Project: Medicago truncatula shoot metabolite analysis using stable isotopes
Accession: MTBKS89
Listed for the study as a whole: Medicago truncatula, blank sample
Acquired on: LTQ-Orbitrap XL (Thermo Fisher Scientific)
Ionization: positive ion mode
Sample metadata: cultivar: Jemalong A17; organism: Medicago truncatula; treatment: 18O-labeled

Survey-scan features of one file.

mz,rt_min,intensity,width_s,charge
389.167,17.38,7.0e5,10,1
206.095,17.38,5.8e5,9,1
203.070,17.38,2.9e5,8,2
167.107,17.38,1.8e5,8,-
185.117,17.38,1.6e5,8,-
387.163,17.38,1.6e5,10,1
599.211,17.38,1.6e5,8,1
629.222,17.38,1.2e5,8,1
349.175,17.38,1.1e5,8,-
279.146,17.41,3.3e5,8,-
382.208,17.41,2.7e5,8,1
379.160,17.41,2.4e5,8,-
414.198,17.41,2.2e5,7,-
419.153,17.41,1.7e5,8,-
397.171,17.41,1.7e5,7,-
428.174,17.41,1.6e5,7,-
205.132,17.41,1.2e5,10,-
367.185,17.41,1.1e5,8,-
135.102,17.44,4.4e5,9,1
102.034,17.44,3.9e5,23,-
157.084,17.44,1.1e5,9,-
412.148,17.47,2.3e5,9,1
410.143,17.47,1.4e5,9,-
450.198,17.47,1.3e5,7,-
430.138,17.47,1.2e5,9,-
361.152,17.49,3.7e5,8,1
359.148,17.49,3.5e5,10,1
402.186,17.49,1.2e5,8,2
378.184,17.49,1.1e5,7,-
264.108,17.52,4.1e5,8,1
357.143,17.52,2.9e5,8,1
300.202,17.55,3.3e5,9,1
328.233,17.55,1.6e5,9,-
283.176,17.55,1.3e5,9,-
305.157,17.55,1.2e5,9,-
280.168,17.55,1.1e5,9,-
281.114,17.58,3.8e5,9,1
373.175,17.61,3.1e5,7,1
406.171,17.61,2.2e5,9,-
394.135,17.61,1.4e5,9,-
184.003,17.61,1.4e5,66,-
371.170,17.61,1.3e5,9,1
204.087,17.64,4.4e5,10,1
102.034,17.64,4.0e5,57,-
356.156,17.64,1.5e5,8,-
321.118,17.64,1.5e5,10,-
340.161,17.64,1.5e5,8,-
295.129,17.64,1.0e5,10,-
198.065,17.67,3.6e5,10,-
375.093,17.67,3.0e5,10,1
425.154,17.67,2.3e5,10,1
316.212,17.67,1.9e5,8,-
505.265,17.67,1.8e5,8,1
430.267,17.67,1.6e5,10,-
427.159,17.67,1.5e5,10,-
360.118,17.67,1.4e5,10,-
382.100,17.67,1.2e5,10,-
423.150,17.67,1.2e5,10,1
158.081,17.67,1.2e5,14,-
435.223,17.67,1.1e5,8,-
430.110,17.67,1.1e5,10,-
211.158,17.67,1.0e5,10,-
515.201,17.71,3.4e5,8,1
402.186,17.71,2.3e5,10,-
410.203,17.71,1.6e5,8,-
343.187,17.71,1.2e5,8,-
513.197,17.71,1.1e5,8,-
242.066,17.74,6.2e5,8,1
407.141,17.74,1.8e5,10,-
264.048,17.74,1.2e5,8,-
436.343,17.78,2.5e5,65,-
231.050,17.78,1.2e5,15,-
331.100,17.81,3.8e5,11,1
194.550,17.81,1.9e5,11,2
342.213,17.81,1.0e5,8,-
403.185,17.85,4.4e5,8,1
401.181,17.85,2.2e5,8,-
392.119,17.85,1.2e5,11,1
455.117,17.88,5.9e5,8,1
218.116,17.88,3.1e5,11,1
478.193,17.88,2.8e5,8,1
127.039,17.88,2.0e5,11,-
271.177,17.88,1.3e5,8,-
216.112,17.88,1.3e5,11,-
342.176,17.92,6.7e5,9,1
347.132,17.92,3.0e5,9,-
163.097,17.92,2.8e5,9,-
325.150,17.92,2.2e5,9,-
389.167,17.92,1.6e5,11,1
202.565,17.92,1.2e5,9,-
695.883,17.95,2.6e5,13,2
384.212,17.95,1.6e5,11,1
234.134,17.99,2.5e5,9,-
490.177,17.99,1.8e5,9,-
175.148,17.99,1.6e5,10,-
488.173,17.99,1.1e5,9,-
369.165,18.03,1.8e5,8,-
409.210,18.06,3.4e5,8,1
398.203,18.06,2.0e5,16,1
407.205,18.06,1.8e5,8,-
